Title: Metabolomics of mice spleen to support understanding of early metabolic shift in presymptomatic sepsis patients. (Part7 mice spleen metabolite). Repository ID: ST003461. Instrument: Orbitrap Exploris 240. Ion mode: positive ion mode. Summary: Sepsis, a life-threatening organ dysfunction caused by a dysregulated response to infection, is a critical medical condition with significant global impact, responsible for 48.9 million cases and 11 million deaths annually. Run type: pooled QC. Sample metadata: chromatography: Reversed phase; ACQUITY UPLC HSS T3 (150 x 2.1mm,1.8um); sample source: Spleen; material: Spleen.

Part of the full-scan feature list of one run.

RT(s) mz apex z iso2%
6 117.959 3.0e6 1 -
54 129.139 1.3e7 1 -
55 203.223 1.3e8 1 1
55 305.148 5.6e6 1 38
55 303.148 4.0e6 1 -
57 72.081 3.4e6 - -
58 146.165 5.0e7 1 -
61 72.081 1.7e7 1 -
62 72.081 1.4e7 1 -
65 147.113 9.4e6 1 -
65 207.051 6.1e6 1 -
65 130.086 4.0e6 1 -
65 169.095 3.2e6 - -
65 223.025 7.5e6 1 -
65 196.878 4.8e6 - -
65 274.873 3.8e6 - -
67 293.136 7.2e6 - -
67 303.214 4.6e6 1 -
67 142.026 3.7e6 - -
67 218.150 8.1e6 1 -
67 106.050 6.7e6 - -
67 213.098 4.6e6 1 -
68 156.077 3.3e7 1 -
68 189.160 1.2e7 1 -
68 110.071 9.0e6 1 -
68 134.045 5.6e6 1 -
68 133.061 4.5e6 1 -
68 126.022 4.5e7 1 5
68 275.171 4.0e6 1 -
68 251.037 3.6e6 - -
68 248.160 3.2e6 1 -
69 184.073 2.8e8 1 1
69 367.139 4.3e6 1 -
70 175.144 1.1e7 1 -
70 90.055 7.0e6 - -
70 243.109 4.4e6 1 -
71 147.076 2.1e7 1 -
71 130.050 1.3e7 1 -
71 276.155 6.0e6 1 -
72 227.114 1.1e7 1 -
